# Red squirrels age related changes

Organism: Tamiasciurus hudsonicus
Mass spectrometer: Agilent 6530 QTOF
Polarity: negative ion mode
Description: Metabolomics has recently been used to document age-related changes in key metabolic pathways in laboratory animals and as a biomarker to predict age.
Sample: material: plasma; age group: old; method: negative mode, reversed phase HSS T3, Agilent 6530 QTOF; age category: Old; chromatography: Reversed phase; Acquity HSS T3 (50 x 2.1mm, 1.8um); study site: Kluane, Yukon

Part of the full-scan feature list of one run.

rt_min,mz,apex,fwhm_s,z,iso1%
1.42,187.026,2.5e3,8,-,-
1.43,379.088,3.2e3,24,-,-
1.43,204.086,2.6e3,8,-,-
1.43,273.071,1.8e3,7,-,-
1.45,147.029,7.7e3,5,-,-
1.45,205.067,3.7e3,6,-,-
1.46,401.130,2.2e3,5,-,-
1.46,197.807,2.1e3,19,-,-
1.46,382.994,1.8e3,23,-,-
1.47,195.810,2.0e3,20,-,-
1.48,202.071,2.3e3,8,-,-
1.48,194.928,1.8e3,33,-,-
1.48,444.984,1.7e3,29,-,-
1.49,142.051,3.4e3,9,-,-
1.49,113.019,2.0e3,6,-,-
1.50,167.034,1.7e3,5,-,-
1.51,145.057,5.3e3,7,1,10
1.51,391.939,1.8e3,30,-,-
1.52,243.064,5.6e3,8,-,-
1.52,164.835,4.4e3,23,-,-
1.52,283.160,4.2e3,11,-,-
1.52,290.931,3.1e3,12,-,-
1.52,427.915,2.9e3,23,-,-
1.52,226.073,2.3e3,10,-,-
1.52,250.037,2.2e3,16,-,-
1.53,310.150,3.6e3,11,-,-
1.53,292.927,2.7e3,14,-,-
1.53,245.061,2.4e3,6,-,-
1.53,324.089,2.0e3,5,-,-
1.53,189.046,1.8e3,6,-,-
1.53,256.115,6.3e3,11,-,-
1.53,130.050,5.6e3,7,-,-
1.53,389.186,2.8e3,5,1,23
1.53,249.096,2.3e3,4,-,-
1.54,160.998,8.9e3,17,-,-
1.54,255.959,3.2e3,11,-,-
1.54,253.091,2.4e3,6,-,-
1.55,191.051,8.0e3,7,-,-
1.55,283.103,7.6e3,6,-,-
1.55,73.030,6.9e3,4,-,-
1.55,162.997,3.8e3,12,-,-
1.55,385.100,2.3e3,4,-,-
1.56,393.102,1.0e4,15,1,21
1.56,371.120,7.4e3,8,-,-
1.56,239.023,4.7e3,7,-,-
1.56,307.058,3.6e3,8,-,-
1.56,143.036,2.2e3,14,-,-
1.56,330.071,1.8e3,10,-,-
1.57,162.045,1.6e3,6,-,-
1.58,359.099,3.5e3,4,-,-
1.58,197.023,2.4e3,12,-,-
1.58,174.077,5.5e3,7,-,-
1.60,165.037,3.4e3,14,-,-
1.60,172.060,2.2e3,9,-,-
1.60,266.062,2.1e3,6,-,-
1.61,420.150,3.6e3,7,1,27
1.61,207.050,3.2e3,12,-,-
1.61,173.043,2.6e3,8,-,-
1.61,257.957,2.3e3,11,-,-
1.62,188.048,4.4e3,11,-,-
1.62,462.239,2.0e3,5,1,23
1.63,147.065,1.0e4,8,-,-
1.63,265.048,5.3e3,8,-,-
1.63,159.029,3.0e3,5,-,-
1.63,266.058,2.2e3,15,-,-
1.63,429.912,2.6e3,18,-,-
1.63,183.036,1.9e3,6,-,-
1.63,177.074,1.9e3,8,-,-
1.65,313.057,2.2e3,6,-,-
1.67,244.042,2.6e3,8,-,-
1.68,160.061,2.2e3,7,-,-
1.68,393.018,1.9e3,29,-,-
1.69,157.012,1.7e3,10,-,-
1.70,389.108,8.5e3,4,1,19
1.70,425.085,4.3e3,5,-,-
1.71,657.188,2.1e3,5,1,48
1.72,128.053,2.7e3,10,-,-
1.73,265.042,4.0e3,6,-,-
1.73,164.946,2.5e3,27,-,-
1.73,388.025,1.8e3,22,-,-
1.73,133.050,6.2e3,5,-,-
1.73,273.072,5.7e3,7,1,18
1.73,227.067,2.8e3,10,-,-
1.73,401.131,1.8e3,5,1,19
1.74,403.048,3.1e3,19,-,-
1.76,326.036,2.0e3,34,-,-
1.78,336.063,3.8e3,20,-,-
1.78,265.088,2.5e3,4,-,-
1.78,327.030,5.3e3,34,-,-
1.79,85.030,1.6e3,7,-,-
1.80,218.998,1.7e3,23,-,-
1.80,87.009,1.7e3,6,-,-
1.81,413.132,8.2e3,7,1,23
1.81,187.026,3.6e3,17,-,-
1.81,677.087,3.0e3,13,1,27
1.81,412.144,2.8e3,4,-,-
1.81,191.051,2.6e3,3,-,-
1.82,393.102,7.4e3,6,1,25
1.82,207.083,4.4e3,5,-,-
1.82,370.136,3.9e3,4,-,-
